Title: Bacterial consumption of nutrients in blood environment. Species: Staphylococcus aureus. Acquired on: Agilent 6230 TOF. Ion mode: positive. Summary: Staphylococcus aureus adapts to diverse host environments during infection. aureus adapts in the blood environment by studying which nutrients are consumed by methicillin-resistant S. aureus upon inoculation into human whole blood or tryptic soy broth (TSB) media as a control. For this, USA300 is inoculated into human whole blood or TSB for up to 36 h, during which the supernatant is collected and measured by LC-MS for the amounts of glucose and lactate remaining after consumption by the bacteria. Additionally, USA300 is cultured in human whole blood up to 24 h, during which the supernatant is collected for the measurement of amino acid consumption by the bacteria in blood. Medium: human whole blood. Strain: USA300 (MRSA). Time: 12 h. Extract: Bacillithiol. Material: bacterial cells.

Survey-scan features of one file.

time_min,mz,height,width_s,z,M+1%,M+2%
3.89,245.097,5.9e4,9,-,-,-
3.97,847.552,5.5e4,11,1,48,15
3.99,349.059,3.3e5,71,1,13,3
3.99,697.104,6.6e4,48,1,26,-
4.02,384.156,2.1e5,40,-,-,-
4.02,188.203,5.9e4,135,-,-,-
4.04,406.137,6.0e5,13,1,16,4
4.04,422.111,1.1e5,14,1,16,15
4.09,130.159,3.8e6,143,-,-,-
4.12,782.571,1.8e5,35,1,51,-
4.14,171.187,1.6e5,138,1,14,-
4.16,131.163,3.7e5,143,-,-,-
4.17,806.570,6.2e4,33,1,50,-
4.26,367.242,2.7e5,162,-,-,-
4.27,371.041,9.2e4,77,1,14,-
4.31,148.044,4.3e5,24,-,-,-
4.31,189.072,9.8e4,23,-,-,-
4.32,77.078,6.9e4,123,-,-,-
4.37,368.246,6.9e4,162,-,-,-
4.44,784.584,7.6e4,41,1,47,-
4.49,123.062,1.6e5,81,-,-,-
4.51,75.099,3.6e5,123,-,-,-
4.52,76.076,1.7e6,112,-,-,-
4.52,115.123,3.5e5,123,-,-,-
4.54,122.058,2.5e6,81,-,-,-
4.54,81.031,9.2e5,82,-,-,-
4.54,163.086,3.7e5,82,1,9,-
4.54,106.045,1.5e5,80,-,-,-
4.54,138.038,5.7e4,90,-,-,-
4.57,475.330,1.9e5,9,1,34,7
4.59,105.042,2.7e6,81,-,-,-
4.59,758.571,3.0e5,30,1,46,-
4.59,180.102,1.8e5,86,-,-,-
4.59,415.047,6.7e4,183,1,21,-
4.59,453.348,6.1e4,9,1,34,-
4.61,97.005,1.4e5,88,-,-,-
4.61,780.553,8.2e4,38,1,46,-
4.61,471.109,6.6e4,183,-,-,-
4.62,74.096,7.1e6,118,-,-,-
4.62,64.016,1.6e6,81,1,3,-
4.62,79.990,2.3e5,90,-,-,-
4.62,144.983,6.4e4,163,-,-,-
4.64,173.081,9.6e4,76,-,-,-
4.67,146.070,2.6e5,82,-,-,-
4.72,516.248,7.4e4,30,1,41,10
4.74,134.028,7.0e5,16,1,6,5
4.74,175.056,2.1e5,16,1,9,6
4.74,192.073,8.0e4,15,-,-,-
4.74,326.151,5.4e4,14,-,-,-
4.76,268.109,3.0e6,14,1,14,2
4.76,781.257,1.5e5,13,1,49,17
4.76,616.179,1.2e5,11,1,43,10
4.76,309.136,7.3e4,14,1,17,-
4.76,662.221,7.1e4,11,1,45,-
4.76,657.206,6.4e4,10,1,52,13
4.76,676.235,5.7e4,10,1,43,-
4.77,883.274,1.6e5,9,1,66,25
4.77,684.167,7.9e4,10,1,45,11
4.84,419.158,7.4e4,8,1,23,-
4.91,139.074,5.5e5,80,-,-,-
4.92,174.041,2.6e5,10,-,-,-
4.92,152.059,2.1e5,12,1,8,-
4.94,190.016,2.0e5,10,1,8,8
4.94,215.069,1.1e5,10,1,12,-
4.94,325.093,9.0e4,8,-,-,-
4.97,537.398,1.1e5,54,1,37,14
4.99,102.125,1.2e5,84,-,-,-
5.01,426.362,1.5e5,7,1,31,-
5.04,269.128,9.1e4,13,1,19,-
5.06,400.346,9.7e4,8,1,27,16
5.06,424.350,6.4e4,9,1,28,-
5.07,306.197,8.4e4,20,1,21,-
5.09,424.107,8.1e4,9,1,18,14
5.14,206.104,2.6e5,7,-,-,-
5.14,760.585,1.8e5,12,1,45,13
5.16,205.100,7.6e5,10,-,-,-
5.16,409.189,1.4e5,12,1,24,-
5.16,246.127,1.1e5,10,-,-,-
5.17,166.088,5.3e6,11,1,11,1
5.17,134.046,1.8e6,8,1,5,-
5.17,207.116,1.1e6,12,1,15,-
5.17,224.131,5.4e5,11,1,14,-
5.17,175.073,4.4e5,8,-,-,-
5.17,120.081,3.1e5,11,-,-,-
5.17,192.089,2.6e5,7,1,11,-
5.17,88.039,8.3e4,8,-,-,-
5.17,74.023,7.3e4,8,-,-,-
5.22,247.148,1.8e7,11,1,19,2
5.22,493.286,3.2e6,5,1,33,6
5.22,188.073,3.5e5,11,-,-,-
5.22,60.078,1.9e5,9,1,4,-
5.22,136.044,6.1e4,5,-,-,-
5.22,862.314,5.8e4,17,1,56,-
5.24,182.084,1.1e6,12,1,11,1
5.24,223.111,2.5e5,12,-,-,-
5.24,240.127,1.0e5,13,1,16,-
5.26,308.096,3.3e6,6,1,14,6
5.26,615.179,7.0e5,5,1,27,15
5.26,186.224,5.7e4,9,1,16,-
5.27,191.087,2.8e5,4,-,-,-
5.27,252.112,2.6e5,5,-,-,-
5.27,637.160,2.3e5,6,1,27,15
5.27,152.057,1.4e5,4,-,-,-
5.27,133.032,8.1e4,4,-,-,-
5.29,148.062,3.5e6,5,1,7,76
5.29,173.131,1.9e6,6,1,10,-
5.29,190.146,8.7e5,6,-,-,-
5.29,86.096,6.6e5,6,1,7,-
5.29,330.077,3.8e5,10,1,14,6
5.29,189.089,2.5e5,4,-,-,-
5.29,703.576,1.7e5,4,1,43,13
5.29,130.051,1.2e5,4,-,-,-
5.29,786.601,1.1e5,5,1,46,17
5.29,84.044,1.1e5,4,-,-,-
5.29,102.055,1.0e5,4,-,-,-
5.29,346.051,8.9e4,9,1,13,14
5.29,701.561,8.6e4,5,1,50,-
5.29,230.117,8.5e4,3,-,-,-
5.29,294.159,7.7e4,4,-,-,-
5.29,338.107,7.5e4,4,-,-,-
5.31,118.086,4.3e6,6,-,-,-
5.31,159.114,1.1e6,6,1,9,-
5.31,72.081,6.0e5,6,1,5,-
5.31,176.130,5.0e5,6,-,-,-
5.31,378.217,2.1e5,4,-,-,-
5.31,360.208,1.2e5,4,-,-,-
5.32,227.129,3.0e6,4,1,12,-
5.32,130.160,1.9e6,7,1,10,-
5.32,263.151,1.6e6,4,-,-,-
5.32,104.070,6.2e5,6,-,-,-
5.32,262.133,4.7e5,4,-,-,-
5.32,90.055,4.6e5,6,1,4,-
5.32,146.093,1.9e5,4,-,-,-
5.32,145.098,1.8e5,6,-,-,-
5.32,171.150,1.6e5,6,-,-,-
5.32,131.082,1.3e5,6,-,-,-
5.32,353.226,1.1e5,7,1,26,-
5.32,58.065,1.1e5,6,-,-,-
5.32,162.112,1.1e5,5,-,-,-
5.32,120.068,1.0e5,5,-,-,-
5.32,260.186,7.5e4,4,-,-,-
5.32,156.140,7.0e4,6,-,-,-
5.32,286.205,6.2e4,5,-,-,-
5.34,245.140,2.7e6,4,-,-,-
5.34,114.066,2.3e6,6,1,6,-
5.34,218.142,1.0e6,5,1,12,-
5.34,232.158,3.3e5,4,1,15,-
5.34,289.051,1.5e5,4,-,-,-
5.34,243.220,1.2e5,5,1,18,-
5.34,259.156,1.1e5,4,-,-,-
5.34,144.983,7.3e4,6,-,-,-
5.34,291.050,7.1e4,3,-,-,-
5.34,277.168,5.9e4,5,-,-,-
5.36,136.049,1.3e6,4,1,5,-
5.36,154.060,7.4e5,5,-,-,-
5.36,177.077,4.4e5,4,-,-,-
5.36,267.122,4.2e5,3,-,-,-
5.36,60.056,3.4e5,4,-,-,-
5.36,195.090,1.6e5,10,-,-,-
5.36,285.132,1.6e5,5,-,-,-
5.36,265.086,8.9e4,4,-,-,-
5.36,243.160,7.2e4,4,-,-,-
5.36,212.105,6.8e4,4,-,-,-
5.36,170.035,6.7e4,3,-,-,-
5.36,199.126,6.3e4,6,-,-,-
5.36,130.097,5.4e4,4,-,-,-
5.37,249.112,1.6e6,4,1,12,-
5.37,178.135,9.2e5,3,-,-,-
5.37,362.171,2.0e5,3,-,-,-
5.37,152.023,1.8e5,5,1,7,-
5.37,165.140,1.1e5,4,-,-,-
5.37,430.159,6.9e4,4,-,-,-
5.37,224.178,5.7e4,4,-,-,-
5.39,74.097,1.2e7,5,1,5,-
5.39,187.158,2.0e6,4,1,11,-
5.39,115.123,5.5e5,5,-,-,-
5.39,150.129,3.9e5,4,-,-,-
5.39,218.081,9.6e4,4,-,-,-
5.42,102.128,2.7e5,35,1,7,-
5.44,122.093,9.3e5,5,1,9,-
5.46,176.043,5.5e4,15,-,-,-
5.47,204.127,1.0e6,76,1,11,-
5.57,226.955,2.6e5,61,1,4,-
5.57,362.931,1.1e5,60,1,6,-
5.57,498.905,6.9e4,59,-,-,-
5.57,566.892,5.8e4,58,-,-,-
5.61,146.070,1.5e5,64,-,-,-
5.61,430.918,8.7e4,59,1,8,-
5.62,163.086,2.5e5,66,-,-,-
5.62,294.943,1.1e5,60,-,-,-
5.64,180.102,1.2e5,74,-,-,-
5.69,199.993,7.7e4,62,-,-,-
5.87,173.032,1.7e5,63,-,-,-
5.89,173.074,5.9e4,23,1,8,-
5.94,190.048,1.7e5,65,-,-,-
5.99,104.107,2.6e6,18,-,-,-
5.99,90.977,3.9e5,63,-,-,-
5.99,105.105,2.6e5,14,1,6,-
6.06,158.966,1.5e5,62,-,-,-
6.06,546.358,6.7e4,13,1,32,-
6.07,106.045,1.4e5,92,-,-,-
6.12,132.004,2.8e5,64,-,-,-
6.14,90.055,5.5e4,23,-,-,-
6.16,139.074,5.5e5,94,-,-,-
6.17,81.032,1.0e6,94,1,4,-
6.21,105.043,2.5e6,92,-,-,-
6.21,122.058,2.4e6,94,1,6,-
6.21,64.016,1.9e6,94,1,3,-
6.22,149.020,1.1e5,65,-,-,-
6.31,154.060,3.0e5,18,-,-,-
6.31,116.071,1.2e5,14,-,-,-
6.31,195.088,5.6e4,18,1,13,-
6.32,132.077,5.4e5,22,1,6,-
6.32,518.326,3.2e5,11,1,28,8
6.32,105.104,1.9e5,6,-,-,-
6.32,586.312,9.7e4,11,1,30,6
6.32,226.108,8.4e4,27,-,-,-
6.42,170.035,1.1e5,14,1,6,8
6.42,534.300,6.1e4,10,1,29,16
6.51,242.930,8.1e4,52,-,-,-
6.52,242.084,6.8e4,19,-,-,-
6.76,174.942,6.5e4,98,-,-,-
6.79,701.497,3.3e5,17,1,43,11
6.87,176.133,5.4e4,22,1,12,-
7.07,116.072,1.7e5,15,-,-,-
7.07,258.905,7.5e4,96,-,-,-
7.11,717.471,6.6e5,13,1,41,16
7.22,190.917,9.3e4,186,-,-,-
7.24,268.058,5.9e4,11,-,-,-
7.26,60.078,5.3e4,10,-,-,-
7.39,188.133,6.6e4,33,1,12,-
7.42,164.998,5.7e4,27,-,-,-
7.51,106.049,5.9e4,27,-,-,-
7.74,204.129,1.0e6,29,1,11,1
7.75,242.085,9.3e4,29,1,12,9
7.77,200.074,3.9e5,37,1,9,8
7.80,163.104,8.7e4,26,-,-,-
7.82,162.117,8.3e5,50,-,-,-
7.82,147.980,1.2e5,107,1,5,-
7.82,163.109,9.0e4,31,1,11,3
7.85,164.996,5.9e4,108,-,-,-
7.87,106.952,2.2e5,107,-,-,-
7.94,141.117,5.7e4,124,-,-,-
7.95,131.168,7.5e4,11,-,-,-
7.95,141.119,5.8e4,11,-,-,-
8.00,74.101,6.6e5,11,-,-,-
8.05,160.140,7.8e5,11,1,9,-
8.05,81.992,2.1e5,11,1,6,-
8.05,155.054,1.1e5,14,-,-,-
8.09,140.072,1.4e5,18,1,8,-
8.09,274.880,6.6e4,179,1,5,-
8.12,257.155,6.9e4,13,-,-,-
8.14,156.047,3.3e6,22,1,6,-
8.14,118.089,5.5e5,19,-,-,-
8.15,273.128,6.6e5,14,1,12,9
8.15,177.140,5.8e4,25,1,15,-
8.19,158.045,2.6e5,22,-,-,-
8.35,146.122,1.2e6,50,1,9,-
8.35,160.138,9.2e5,92,1,9,-
8.37,122.928,6.2e5,115,-,-,-
8.39,206.892,1.4e5,93,1,3,-
8.40,290.855,8.3e4,90,-,-,-
8.49,124.926,9.6e4,110,-,-,-
8.60,182.063,1.1e5,17,1,9,-
8.70,188.133,1.1e5,28,-,-,-
8.84,156.047,4.1e6,19,1,7,8
8.84,273.129,1.3e6,14,1,14,9
8.84,274.131,1.7e5,11,-,-,-
8.84,257.154,9.0e4,11,-,-,-
8.84,119.100,6.6e4,18,1,11,-
8.85,156.050,4.2e6,14,1,6,8
8.85,273.132,1.4e6,11,1,13,9
8.85,118.093,1.0e6,14,-,-,-
8.85,191.184,1.5e5,17,-,-,-
8.85,140.075,1.3e5,14,-,-,-
8.85,257.158,9.1e4,14,-,-,-
8.85,247.248,8.8e4,14,-,-,-
8.85,177.144,6.6e4,17,-,-,-
8.87,118.089,1.0e6,15,-,-,-
8.87,191.180,1.5e5,15,1,13,-
8.87,140.072,1.2e5,16,1,7,-
8.87,247.244,8.8e4,15,-,-,-
8.90,371.250,1.8e5,24,1,20,4
8.92,177.141,6.3e4,23,-,-,-
8.95,290.858,7.5e4,14,-,-,-
8.99,229.161,5.0e5,51,1,13,2
9.09,242.157,1.5e5,25,-,-,-
9.09,367.238,9.0e4,52,-,-,-
9.09,124.918,8.4e4,46,-,-,-
9.09,290.846,7.0e4,38,-,-,-
9.12,241.162,1.1e6,38,1,14,2
9.14,241.154,1.1e6,25,-,-,-
9.14,279.110,9.2e4,25,1,16,-
9.15,279.119,9.1e4,38,1,17,11
9.20,162.119,1.6e6,24,1,9,1
9.20,200.075,8.2e5,23,1,8,8
9.20,415.285,5.9e4,35,1,27,11
9.22,162.110,1.7e6,25,1,9,-
9.22,200.067,8.5e5,25,1,8,8
9.27,144.098,8.6e4,19,1,9,-
9.27,415.277,6.0e4,33,-,-,-
9.29,144.107,8.4e4,18,1,10,-
9.30,130.155,1.3e6,52,1,10,-
9.30,182.055,2.1e5,17,1,8,-
9.32,182.064,2.1e5,14,1,8,-
9.35,492.302,7.1e4,30,2,41,-
9.35,533.284,6.0e4,27,2,60,-
9.37,533.291,5.7e4,31,2,63,-
9.39,491.308,2.3e5,16,2,53,-
9.39,943.635,8.4e4,13,1,56,23
9.40,491.301,2.3e5,30,2,54,-
9.40,98.004,9.4e4,52,-,-,-
9.40,254.160,7.1e4,52,-,-,-
9.40,190.909,5.7e4,52,-,-,-
9.42,98.011,9.3e4,201,-,-,-
9.44,160.139,1.2e6,28,1,10,-
9.44,254.169,7.1e4,77,1,17,7
9.45,160.130,1.2e6,30,1,10,-
9.47,273.084,1.0e5,36,1,14,10
9.49,81.984,2.9e5,52,-,-,-
9.49,273.074,1.0e5,36,1,14,11
9.54,79.986,3.8e6,52,-,-,-
9.54,97.001,2.6e6,52,-,-,-
9.55,81.991,2.9e5,210,-,-,-
9.55,99.006,1.9e5,199,-,-,-
9.57,97.008,2.5e6,200,-,-,-
9.57,80.995,1.0e5,207,-,-,-
9.59,146.114,1.7e6,24,1,9,1
9.59,98.999,2.0e5,52,-,-,-
9.60,146.124,1.7e6,22,1,9,1
9.60,184.081,7.8e4,19,-,-,-
9.62,184.072,8.0e4,24,-,-,-
9.65,79.993,3.7e6,211,-,-,-
9.67,106.946,1.1e5,52,-,-,-
9.67,80.988,1.1e5,52,-,-,-
9.69,399.128,1.5e5,250,-,-,-
9.72,155.044,1.7e5,52,-,-,-
9.77,138.028,5.1e5,52,1,7,-
9.77,121.011,3.4e5,52,-,-,-
9.77,147.974,7.0e4,52,-,-,-
9.80,115.118,7.5e4,52,-,-,-
9.80,267.110,5.4e4,17,1,16,27
9.82,267.119,5.5e4,22,1,15,-
9.85,121.045,5.1e5,52,-,-,-
9.85,229.153,4.8e5,14,1,13,2
9.87,229.163,4.7e5,22,1,13,2
10.15,104.110,1.7e7,55,1,7,-
10.20,106.114,8.0e4,51,-,-,-
10.34,279.118,6.9e4,19,-,-,-
10.44,241.161,7.7e5,25,1,14,-
10.54,273.081,9.2e4,12,1,13,9
10.62,162.114,7.1e4,19,-,-,-
10.62,427.101,6.2e4,8,1,19,12
10.64,235.125,1.3e6,10,1,14,1
10.67,307.091,2.1e6,21,2,27,-
10.67,613.165,1.5e6,23,1,27,15
10.72,651.119,1.8e5,31,1,27,22
10.75,635.145,1.6e5,31,1,27,15
10.77,226.160,1.1e5,11,1,14,-
10.82,149.131,9.9e4,18,-,-,-
10.85,149.134,9.3e4,18,-,-,-
10.89,131.167,1.4e5,24,-,-,-
10.94,97.009,1.7e6,24,-,-,-
10.94,130.164,1.4e6,24,-,-,-
10.94,102.131,1.7e5,24,-,-,-
10.94,99.008,1.3e5,24,-,-,-
10.95,122.926,6.7e4,49,-,-,-
10.99,138.038,3.8e5,24,-,-,-
10.99,121.020,2.5e5,24,-,-,-
10.99,155.054,1.2e5,24,-,-,-
10.99,115.127,1.0e5,24,-,-,-
10.99,106.955,9.1e4,22,-,-,-
10.99,122.929,6.8e4,22,-,-,-
10.99,80.996,6.5e4,24,-,-,-
10.99,132.144,6.3e4,22,-,-,-
10.99,147.983,6.0e4,22,-,-,-
11.02,76.081,1.1e6,11,-,-,-
11.02,82.036,6.7e4,24,-,-,-
11.07,146.075,1.6e5,22,-,-,-
11.07,180.107,1.4e5,22,-,-,-
11.07,102.095,1.4e5,24,-,-,-
11.07,58.067,7.1e4,24,-,-,-
11.09,60.081,2.5e5,39,-,-,-
11.10,104.109,2.4e7,25,1,8,1
11.10,207.211,4.8e5,8,1,12,-
11.10,243.189,1.8e5,8,1,13,33
11.10,321.205,5.7e4,10,-,-,-
11.19,152.120,5.6e4,16,-,-,-
11.27,115.124,1.2e5,84,-,-,-
11.29,97.011,1.9e6,11,1,4,8
11.29,138.040,4.3e5,11,-,-,-
11.29,121.022,3.0e5,11,-,-,-
11.29,149.136,1.8e5,11,-,-,-
11.29,115.129,1.3e5,11,-,-,-
11.29,106.956,9.7e4,11,-,-,-
11.29,80.998,7.6e4,11,-,-,-
11.29,132.146,7.2e4,11,-,-,-
11.29,147.985,6.7e4,11,-,-,-
11.29,122.930,6.0e4,11,-,-,-
11.30,74.098,6.1e6,85,1,5,-
